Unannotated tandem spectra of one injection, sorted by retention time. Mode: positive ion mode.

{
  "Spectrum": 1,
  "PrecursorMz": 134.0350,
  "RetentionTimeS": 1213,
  "mz_array": [68.9826,84.9600,86.9930,87.9937,91.0243,101.0084,102.9705,105.0035,106.0042,107.0010,109.0348,119.0190,120.0198,120.9808,121.0164,123.0139,124.0147,125.0113],
  "intensity_array": [82,369,239,47,59,31,101,999,194,97,44,543,128,48,50,360,74,29]
}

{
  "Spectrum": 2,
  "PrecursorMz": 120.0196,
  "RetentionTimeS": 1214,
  "mz_array": [68.9825,77.0087,84.9599,86.9931,87.9938,88.9528,88.9908,91.0244,91.0545,92.0580,104.9661,105.0035,106.0042,106.9634,107.0010,109.0345,111.0234,120.0198],
  "intensity_array": [68,34,140,240,64,314,55,44,340,37,42,999,342,90,142,49,46,89]
}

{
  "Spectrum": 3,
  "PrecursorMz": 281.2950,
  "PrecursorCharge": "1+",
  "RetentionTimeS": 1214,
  "mz_array": [68.3607,88.1325,95.0711,136.3933,281.2949],
  "intensity_array": [18,11,10,10,999]
}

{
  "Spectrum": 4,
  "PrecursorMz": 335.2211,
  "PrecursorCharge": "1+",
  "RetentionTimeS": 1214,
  "mz_array": [67.0547,67.1010,71.0859,79.0544,81.0702,93.0701,95.0858,99.0805,137.0597,139.0754,149.1324,151.0753,151.1481,179.1433,189.1272,299.1997,317.2100,335.2196],
  "intensity_array": [258,151,161,167,163,225,238,124,303,336,276,138,220,334,111,133,145,999]
}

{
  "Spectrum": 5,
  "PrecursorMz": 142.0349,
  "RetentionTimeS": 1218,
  "mz_array": [56.9429,72.9376,84.9602,86.9931,90.9481,100.0246,105.0035,108.9585,110.0094,113.0191,113.9639,118.0350,119.0190,123.0140,127.0347,128.0193,129.0207,131.9743],
  "intensity_array": [138,343,109,108,238,483,470,63,53,263,626,291,114,180,118,999,68,462]
}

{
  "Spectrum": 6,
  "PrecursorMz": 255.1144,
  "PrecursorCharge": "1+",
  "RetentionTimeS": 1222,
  "mz_array": [57.0705,82.0742,95.0860,130.1589,200.8044,202.9042,225.2791],
  "intensity_array": [795,469,722,999,457,478,501]
}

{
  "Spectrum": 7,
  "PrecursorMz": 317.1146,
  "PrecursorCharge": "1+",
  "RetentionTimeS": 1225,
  "mz_array": [57.0704,81.0704,85.8892,91.0545,95.0860,106.0865,123.0810,215.1430,260.8358,271.2030,274.2885,299.2001,317.1161],
  "intensity_array": [716,659,537,688,672,765,989,786,599,999,678,720,789]
}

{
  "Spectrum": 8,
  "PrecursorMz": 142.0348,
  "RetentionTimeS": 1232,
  "mz_array": [56.9428,72.9376,84.9601,86.9930,90.9480,100.0246,105.0034,108.9583,110.0088,113.0190,113.9637,118.0349,119.0190,123.0139,127.0347,128.0192,129.0203,131.9742],
  "intensity_array": [138,376,156,154,209,585,504,64,76,248,671,331,125,183,124,999,73,557]
}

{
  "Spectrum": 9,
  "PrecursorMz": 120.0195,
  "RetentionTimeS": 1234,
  "mz_array": [60.9582,68.9825,84.9598,86.9556,86.9931,87.9937,88.9530,88.9906,91.0243,91.0545,92.0579,102.9703,105.0035,106.0044,106.9633,107.0008,109.0346,120.0196],
  "intensity_array": [61,63,117,47,272,63,338,53,43,408,55,47,999,320,77,136,55,79]
}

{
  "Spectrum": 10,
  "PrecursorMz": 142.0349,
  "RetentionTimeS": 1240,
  "mz_array": [56.9429,72.9376,84.9601,86.9931,90.9481,100.0246,102.9704,105.0035,108.9585,110.0091,113.0192,113.9639,118.0350,119.0191,123.0139,127.0348,128.0193,131.9742],
  "intensity_array": [129,361,154,117,258,559,56,554,78,54,249,701,301,150,195,126,999,535]
}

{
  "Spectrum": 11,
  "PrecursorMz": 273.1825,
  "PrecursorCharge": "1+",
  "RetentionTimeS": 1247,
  "mz_array": [57.0704,62.0604,71.0858,255.1742,256.2637,273.1835],
  "intensity_array": [126,103,104,163,80,999]
}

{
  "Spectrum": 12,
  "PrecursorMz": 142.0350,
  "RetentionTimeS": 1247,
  "mz_array": [56.9428,72.9376,84.9601,86.9931,90.9480,100.0246,105.0035,108.9587,110.0089,113.0190,113.9639,118.0350,119.0190,123.0140,127.0347,128.0193,129.0203,131.9743],
  "intensity_array": [129,405,129,147,218,486,490,83,58,225,678,325,123,177,116,999,83,498]
}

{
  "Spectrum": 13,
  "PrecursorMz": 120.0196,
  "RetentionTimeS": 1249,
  "mz_array": [60.9583,68.9828,84.9601,86.9560,86.9929,87.9938,88.9529,88.9905,91.0546,92.0577,97.0077,105.0035,106.0042,106.9634,107.0010,107.0076,111.0233,120.0196],
  "intensity_array": [57,60,166,70,212,77,426,48,357,60,48,999,324,145,228,51,74,85]
}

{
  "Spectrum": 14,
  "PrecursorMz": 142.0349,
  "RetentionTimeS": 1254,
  "mz_array": [56.9428,72.9375,84.9599,86.9932,90.9480,100.0246,105.0035,108.9584,110.0088,113.0190,113.9638,118.0350,119.0190,123.0139,127.0346,128.0192,131.9741,137.0295],
  "intensity_array": [150,325,165,118,225,480,493,82,67,238,655,311,114,151,83,999,471,72]
}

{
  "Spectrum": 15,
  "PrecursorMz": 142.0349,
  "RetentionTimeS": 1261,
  "mz_array": [56.9428,72.9375,84.9600,86.9930,90.9480,100.0245,105.0035,108.9584,110.0090,113.0190,113.9638,118.0350,119.0191,123.0139,127.0345,128.0192,129.0204,131.9741],
  "intensity_array": [135,369,122,123,198,489,558,83,63,212,657,289,113,171,140,999,71,456]
}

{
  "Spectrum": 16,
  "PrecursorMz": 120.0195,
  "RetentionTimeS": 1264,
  "mz_array": [56.9652,60.9582,68.9826,84.9601,86.9562,86.9643,86.9931,87.9939,88.9530,91.0545,92.0582,105.0035,106.0042,106.9633,107.0010,120.0204],
  "intensity_array": [39,64,76,110,44,54,285,67,327,410,57,999,342,64,144,65]
}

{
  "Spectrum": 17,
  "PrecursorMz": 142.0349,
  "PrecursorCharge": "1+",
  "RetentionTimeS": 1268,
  "mz_array": [56.9429,72.9376,84.9601,86.9931,90.9481,100.0246,105.0036,108.9582,110.0087,113.0191,113.9639,118.0351,119.0191,123.0139,127.0347,128.0193,129.0204,131.9742],
  "intensity_array": [144,367,147,118,231,507,473,80,66,218,695,320,124,183,128,999,65,540]
}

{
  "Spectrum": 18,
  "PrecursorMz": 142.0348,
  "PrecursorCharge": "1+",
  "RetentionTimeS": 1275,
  "mz_array": [56.9428,72.9376,84.9601,86.9930,90.9480,100.0246,105.0035,108.9584,110.0089,113.0191,113.9638,118.0350,119.0190,123.0139,127.0346,128.0193,129.0210,131.9742],
  "intensity_array": [152,403,150,149,226,502,533,92,69,208,726,311,121,196,104,999,64,502]
}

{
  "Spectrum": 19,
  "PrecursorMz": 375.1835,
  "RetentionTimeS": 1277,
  "mz_array": [131.0003,174.9898,189.0055,199.0260,205.0518,207.0677,215.0206,217.0367,265.0376,267.0519,342.1966,343.1960,357.1736,359.2096,360.2092,361.2060,362.2072,375.1855],
  "intensity_array": [63,122,115,502,123,97,86,185,54,74,142,104,370,56,999,860,86,333]
}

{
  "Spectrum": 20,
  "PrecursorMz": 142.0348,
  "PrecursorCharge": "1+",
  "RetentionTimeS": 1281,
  "mz_array": [56.9428,64.8822,72.9375,84.9600,86.9930,90.9479,100.0246,105.0035,108.9586,113.0190,113.9638,118.0350,119.0190,123.0138,127.0347,128.0192,129.0201,131.9742],
  "intensity_array": [123,188,340,96,112,210,449,473,64,187,599,306,129,170,104,999,71,460]
}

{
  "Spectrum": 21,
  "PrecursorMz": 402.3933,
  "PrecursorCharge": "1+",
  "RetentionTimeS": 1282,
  "mz_array": [129.0182,139.0022,157.0129,184.0726,185.0805,213.0749,217.0343,225.0796,230.7366,259.1539,316.8087,340.3579,341.3633,357.1743,375.1834,384.3812,385.2064,402.3940],
  "intensity_array": [117,19,98,10,158,12,18,14,9,35,9,131,11,33,38,10,11,999]
}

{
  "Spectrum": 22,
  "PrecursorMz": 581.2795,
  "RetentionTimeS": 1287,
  "mz_array": [104.1070,143.0189,161.0298,199.0452,201.0605,259.0666,299.1855,300.1877,317.1966,318.1987,335.2075,359.2072,367.1943,373.2230,479.2498,480.2512,535.2750,536.2778],
  "intensity_array": [45,42,66,31,47,41,999,119,187,34,61,59,30,116,142,36,396,79]
}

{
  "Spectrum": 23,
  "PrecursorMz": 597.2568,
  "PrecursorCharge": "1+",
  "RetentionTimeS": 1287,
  "mz_array": [131.0017,158.9966,173.0127,177.0074,191.0231,199.0283,203.0230,217.0382,219.0172,237.0278,275.0438,293.0543,311.0648,315.1632,316.1659,333.1736,551.2526,552.2547],
  "intensity_array": [82,296,70,305,72,195,83,64,108,76,261,797,212,999,85,124,792,94]
}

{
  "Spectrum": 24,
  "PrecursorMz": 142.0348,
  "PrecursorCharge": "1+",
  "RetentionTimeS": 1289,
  "mz_array": [56.9428,72.9375,84.9600,86.9931,90.9479,100.0245,105.0034,108.9586,113.0190,113.9638,118.0350,119.0190,123.0140,127.0345,128.0192,129.0204,131.9742,137.0292],
  "intensity_array": [141,382,123,113,230,528,537,85,254,673,305,124,179,140,999,63,492,52]
}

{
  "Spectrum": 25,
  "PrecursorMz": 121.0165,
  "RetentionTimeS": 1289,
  "mz_array": [56.9654,60.9581,65.0390,70.9799,84.9600,88.9529,88.9907,92.0579,93.0701,97.0079,102.9705,104.9482,106.0040,106.9632,107.0011,107.0526,111.0235,121.0164],
  "intensity_array": [53,138,36,38,198,999,83,47,111,68,59,40,183,301,418,39,95,109]
}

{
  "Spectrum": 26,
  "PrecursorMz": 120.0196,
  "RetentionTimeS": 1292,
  "mz_array": [60.9582,68.9826,77.0088,84.9601,86.9560,86.9931,87.9938,88.9530,88.9906,91.0244,91.0545,92.0579,102.9702,105.0036,106.0041,106.9635,107.0012,120.0201],
  "intensity_array": [52,82,47,122,75,211,73,320,53,34,331,53,30,999,297,126,167,79]
}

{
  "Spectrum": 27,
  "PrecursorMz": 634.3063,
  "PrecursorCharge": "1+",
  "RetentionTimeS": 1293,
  "mz_array": [98.0602,141.0698,142.0732,172.1119,181.0647,284.1281,285.1313,338.1533,435.2066,436.2079,463.2018],
  "intensity_array": [23,999,54,37,126,281,26,27,144,24,81]
}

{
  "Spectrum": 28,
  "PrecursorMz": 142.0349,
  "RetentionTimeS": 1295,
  "mz_array": [56.9428,65.9461,72.9375,84.9600,86.9930,90.9479,100.0246,105.0035,108.9584,113.0190,113.9638,118.0350,119.0190,123.0138,127.0345,128.0192,129.0201,131.9742],
  "intensity_array": [143,77,371,127,136,243,517,502,74,205,704,317,134,174,100,999,65,517]
}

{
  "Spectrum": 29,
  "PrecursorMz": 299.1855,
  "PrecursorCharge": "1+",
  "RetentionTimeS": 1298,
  "mz_array": [151.0240,153.0397,167.0188,169.0345,170.0345,185.0295,186.0294,217.1068,233.1022,235.1178,236.1193,251.1126,252.1143,299.1852],
  "intensity_array": [24,181,77,360,24,435,35,43,43,999,129,197,23,102]
}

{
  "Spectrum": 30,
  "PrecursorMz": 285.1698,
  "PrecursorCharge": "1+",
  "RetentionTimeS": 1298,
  "mz_array": [57.0706,71.0860,153.0033,155.0190,171.0138,172.0137,219.0862,221.1023,222.1043,237.0971,238.0985],
  "intensity_array": [24,25,73,171,999,72,52,224,25,648,82]
}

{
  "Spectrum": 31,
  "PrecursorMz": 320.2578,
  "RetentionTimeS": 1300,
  "mz_array": [79.0547,81.0703,93.0702,137.0598,171.0139,191.1433,221.1025,237.0971,238.0985,285.1693,303.1805,304.1826],
  "intensity_array": [23,40,28,27,60,31,49,172,20,57,999,177]
}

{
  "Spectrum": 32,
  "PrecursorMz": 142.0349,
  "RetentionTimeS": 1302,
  "mz_array": [56.9428,72.9376,84.9601,86.9930,90.9480,100.0246,105.0035,108.9582,110.0088,113.0191,113.9638,118.0350,119.0190,123.0139,127.0346,128.0192,129.0198,131.9742],
  "intensity_array": [133,356,112,136,239,501,461,71,58,183,633,299,105,167,111,999,57,530]
}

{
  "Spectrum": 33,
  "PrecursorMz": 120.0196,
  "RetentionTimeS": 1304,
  "mz_array": [60.9582,67.0242,68.9826,84.9600,86.9562,86.9644,86.9930,87.9562,87.9939,88.9529,91.0242,91.0545,105.0035,106.0043,106.9632,107.0009,111.0234,120.0200],
  "intensity_array": [51,67,81,116,53,41,225,37,63,288,50,255,999,341,78,149,41,87]
}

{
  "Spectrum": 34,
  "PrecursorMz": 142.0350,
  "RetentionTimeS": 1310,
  "mz_array": [56.9428,72.9376,84.9601,86.9930,90.9480,100.0245,105.0035,108.9585,110.0088,113.0191,113.9638,118.0350,119.0190,123.0138,127.0346,128.0192,129.0201,131.9742],
  "intensity_array": [126,321,113,109,207,430,434,51,59,191,659,303,124,155,104,999,54,450]
}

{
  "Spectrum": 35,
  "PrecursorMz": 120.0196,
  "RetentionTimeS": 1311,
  "mz_array": [60.9581,68.9825,69.9834,84.9600,86.9561,86.9641,86.9930,87.9939,88.9529,88.9904,91.0243,91.0545,92.0580,105.0035,106.0042,106.9634,107.0011,120.0200],
  "intensity_array": [65,86,48,97,70,31,216,65,302,36,54,254,44,999,363,103,139,68]
}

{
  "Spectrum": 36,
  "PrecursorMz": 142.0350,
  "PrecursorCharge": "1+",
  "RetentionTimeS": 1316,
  "mz_array": [56.9428,72.9376,82.0144,84.9601,86.9931,90.9480,100.0246,105.0035,108.9586,113.0192,113.9639,118.0350,119.0190,123.0139,127.0345,128.0193,129.0205,131.9742],
  "intensity_array": [109,296,51,137,123,183,469,490,53,194,599,264,112,167,120,999,69,448]
}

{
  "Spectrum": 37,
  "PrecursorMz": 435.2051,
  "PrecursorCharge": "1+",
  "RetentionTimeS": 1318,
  "mz_array": [315.1629,316.1666,333.1740,389.1994],
  "intensity_array": [999,94,129,122]
}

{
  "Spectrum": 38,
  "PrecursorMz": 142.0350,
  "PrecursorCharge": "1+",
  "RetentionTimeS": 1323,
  "mz_array": [56.9428,72.9376,84.9601,86.9930,90.9480,100.0245,105.0035,108.9583,110.0086,113.0190,113.9638,118.0350,119.0191,123.0139,127.0345,128.0192,129.0202,131.9742],
  "intensity_array": [151,339,120,120,199,497,508,66,53,207,630,273,101,166,118,999,81,457]
}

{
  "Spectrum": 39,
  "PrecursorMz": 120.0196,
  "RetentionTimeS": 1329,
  "mz_array": [60.9582,68.9825,84.9598,86.9562,86.9931,87.9563,87.9940,88.9530,91.0546,92.0582,97.0079,104.9665,105.0036,106.0043,106.9632,107.0008,111.0235,120.0203],
  "intensity_array": [71,61,100,72,240,48,91,393,427,40,42,33,999,329,138,145,39,52]
}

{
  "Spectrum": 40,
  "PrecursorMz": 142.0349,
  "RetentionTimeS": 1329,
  "mz_array": [56.9429,72.9376,84.9601,86.9931,90.9481,100.0246,105.0035,108.9584,110.0088,113.0191,113.9639,118.0351,119.0192,123.0140,127.0346,128.0193,129.0207,131.9743],
  "intensity_array": [123,318,146,128,189,498,454,70,57,175,572,301,103,167,87,999,56,449]
}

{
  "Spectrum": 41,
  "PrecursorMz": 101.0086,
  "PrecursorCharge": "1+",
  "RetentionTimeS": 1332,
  "mz_array": [52.2967,55.6807,57.7201,64.8768,74.3701,97.6269],
  "intensity_array": [50,49,48,999,48,114]
}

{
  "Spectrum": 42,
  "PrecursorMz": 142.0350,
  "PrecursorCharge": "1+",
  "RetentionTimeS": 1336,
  "mz_array": [56.9428,72.9375,84.9600,86.9931,90.9480,100.0245,105.0034,108.9585,110.0087,113.0191,113.9638,118.0350,119.0191,123.0139,127.0346,128.0192,129.0201,131.9742],
  "intensity_array": [119,333,133,118,252,500,502,81,69,213,659,291,119,173,107,999,76,511]
}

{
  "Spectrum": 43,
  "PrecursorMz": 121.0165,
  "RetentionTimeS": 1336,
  "mz_array": [56.9654,57.9352,60.9583,63.9275,70.9803,84.9600,88.9529,88.9907,91.0542,93.0702,97.0080,102.9705,104.9484,106.0041,106.9635,107.0010,111.0233,121.0167],
  "intensity_array": [46,32,164,31,33,216,999,99,43,82,107,44,43,168,338,463,138,157]
}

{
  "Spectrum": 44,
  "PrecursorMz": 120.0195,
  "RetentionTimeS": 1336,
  "mz_array": [56.9654,60.9582,68.9827,84.9599,86.9561,86.9931,87.9562,87.9936,88.9529,88.9906,91.0240,91.0546,105.0035,106.0043,106.9634,107.0009,111.0228,120.0200],
  "intensity_array": [33,36,73,102,36,230,52,59,365,44,42,291,999,340,123,110,31,64]
}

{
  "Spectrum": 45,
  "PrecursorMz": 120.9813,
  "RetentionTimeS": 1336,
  "mz_array": [56.9653,60.9582,62.9672,75.9449,84.9601,87.9937,88.9530,88.9905,92.0577,92.9094,97.0081,102.9703,106.0044,106.9633,107.0011,111.0236,120.9803],
  "intensity_array": [58,157,38,42,240,44,999,94,43,42,77,52,258,236,560,107,71]
}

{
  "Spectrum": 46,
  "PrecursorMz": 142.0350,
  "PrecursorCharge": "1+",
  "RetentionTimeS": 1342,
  "mz_array": [56.9428,72.9376,84.9601,86.9930,90.9480,100.0246,105.0034,108.9585,110.0089,113.0190,113.9638,118.0350,119.0191,123.0138,127.0346,128.0193,129.0204,131.9742],
  "intensity_array": [127,292,111,127,190,535,481,67,51,210,535,322,95,204,127,999,71,422]
}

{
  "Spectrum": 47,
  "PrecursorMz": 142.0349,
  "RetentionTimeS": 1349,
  "mz_array": [56.9428,72.9375,84.9601,86.9931,90.9480,100.0245,105.0034,108.9585,110.0088,113.0190,113.9638,118.0349,119.0190,123.0139,127.0345,128.0192,129.0204,131.9741],
  "intensity_array": [97,344,149,101,225,501,466,57,71,216,587,284,128,181,89,999,61,524]
}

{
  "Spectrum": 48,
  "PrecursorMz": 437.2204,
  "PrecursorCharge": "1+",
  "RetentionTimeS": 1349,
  "mz_array": [317.1789,318.1823,335.1892,336.1918,358.2061,373.2038,391.2155,392.2187],
  "intensity_array": [999,90,660,57,25,22,209,31]
}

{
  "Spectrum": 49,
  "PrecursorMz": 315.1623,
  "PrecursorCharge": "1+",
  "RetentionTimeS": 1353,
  "mz_array": [56.9654,69.0703,225.0796,315.1627],
  "intensity_array": [8,5,6,999]
}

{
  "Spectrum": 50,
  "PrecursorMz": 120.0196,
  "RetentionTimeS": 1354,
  "mz_array": [60.9583,65.8860,68.9826,69.9834,84.9602,86.9560,86.9931,87.9558,87.9938,88.9529,91.0240,91.0544,92.0576,105.0035,106.0043,106.9634,107.0010,120.0199],
  "intensity_array": [36,185,65,32,169,48,209,43,87,236,46,302,33,999,322,80,145,88]
}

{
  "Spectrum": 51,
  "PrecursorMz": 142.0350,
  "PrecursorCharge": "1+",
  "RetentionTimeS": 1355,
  "mz_array": [56.9428,65.0905,72.9375,84.9601,86.9931,90.9480,100.0246,105.0035,108.9584,110.0088,113.0191,113.9638,118.0350,119.0190,123.0139,127.0347,128.0192,131.9742],
  "intensity_array": [123,104,323,125,125,193,492,487,71,65,194,614,306,116,177,112,999,434]
}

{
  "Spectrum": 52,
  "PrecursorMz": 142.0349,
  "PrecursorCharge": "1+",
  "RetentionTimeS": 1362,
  "mz_array": [56.9428,65.9734,72.9375,84.9600,86.9930,90.9480,100.0245,105.0034,108.9584,113.0190,113.9638,118.0350,119.0189,123.0138,127.0345,128.0192,129.0201,131.9742],
  "intensity_array": [132,63,314,148,125,200,529,479,69,185,548,296,104,140,117,999,69,417]
}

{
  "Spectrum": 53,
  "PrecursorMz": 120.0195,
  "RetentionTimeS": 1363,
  "mz_array": [60.9582,68.9827,84.9600,86.9563,86.9642,86.9931,87.9562,87.9939,88.9529,91.0240,91.0546,97.0076,105.0034,106.0042,106.9635,107.0010,109.0346,120.0201],
  "intensity_array": [49,76,130,43,46,238,40,95,393,37,281,32,999,318,141,204,51,97]
}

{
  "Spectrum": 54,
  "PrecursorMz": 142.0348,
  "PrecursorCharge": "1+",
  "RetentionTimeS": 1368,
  "mz_array": [56.9429,72.9376,84.9601,86.9930,90.9480,100.0246,105.0035,108.9585,110.0088,113.0190,113.9639,118.0350,119.0190,123.0139,127.0347,128.0193,129.0202,131.9742],
  "intensity_array": [107,297,113,119,195,496,490,55,60,205,510,314,126,160,128,999,64,368]
}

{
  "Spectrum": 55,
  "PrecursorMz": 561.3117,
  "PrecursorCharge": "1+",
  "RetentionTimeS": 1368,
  "mz_array": [143.0186,161.0294,183.0504,199.0459,201.0604,259.0659,333.2477,357.2481,358.2505,371.2649,375.2578,399.2582,425.2728,441.2666,455.2829,459.2809,515.3060,516.3101],
  "intensity_array": [79,139,74,78,73,120,260,795,137,160,126,242,159,151,73,298,999,231]
}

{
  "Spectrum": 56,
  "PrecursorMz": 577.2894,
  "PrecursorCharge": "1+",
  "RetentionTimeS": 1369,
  "mz_array": [158.9964,177.0072,191.0226,199.0277,203.0225,215.0227,219.0177,237.0283,275.0441,293.0544,311.0638,313.2051,331.2151,355.2148,373.2259,475.2591,531.2837,532.2897],
  "intensity_array": [268,344,82,96,95,67,136,104,217,698,148,157,190,207,102,122,999,128]
}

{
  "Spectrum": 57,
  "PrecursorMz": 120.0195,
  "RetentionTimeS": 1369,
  "mz_array": [60.9583,68.9826,75.9453,77.0085,84.9600,86.9563,86.9641,86.9931,87.9939,88.9529,91.0242,91.0545,92.0247,105.0035,106.0042,106.9635,107.0010,120.0200],
  "intensity_array": [74,74,35,32,133,55,33,207,81,354,36,247,36,999,306,99,123,75]
}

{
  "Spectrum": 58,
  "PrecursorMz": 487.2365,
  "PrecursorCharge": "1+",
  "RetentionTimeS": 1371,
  "mz_array": [367.1942,368.1974,385.2055,441.2307],
  "intensity_array": [999,108,24,78]
}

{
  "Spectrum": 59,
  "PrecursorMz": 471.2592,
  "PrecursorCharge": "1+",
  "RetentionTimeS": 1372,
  "mz_array": [161.0295,351.2168,352.2190,369.2275,370.2301,387.2377,425.2524,426.2565,471.2581],
  "intensity_array": [227,999,159,671,135,35,90,24,25]
}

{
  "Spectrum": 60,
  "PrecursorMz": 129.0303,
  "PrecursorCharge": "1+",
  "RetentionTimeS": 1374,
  "mz_array": [55.0548,69.0703,73.0653,83.0858,88.9529,99.0036,100.0244,105.0035,111.0807,113.0190,115.0147,116.9717,118.0348,118.9675,123.0140,127.0345,129.0303],
  "intensity_array": [42,122,29,35,51,37,22,60,22,310,999,41,20,22,29,271,50]
}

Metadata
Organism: Pavona decussata
Mass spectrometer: ThermoTM Q-ExactiveTM mass spectrometer
Preparation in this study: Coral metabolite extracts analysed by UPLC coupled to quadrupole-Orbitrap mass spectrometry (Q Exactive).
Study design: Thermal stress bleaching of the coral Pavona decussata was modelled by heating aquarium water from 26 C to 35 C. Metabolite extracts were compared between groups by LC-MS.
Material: coral
Title: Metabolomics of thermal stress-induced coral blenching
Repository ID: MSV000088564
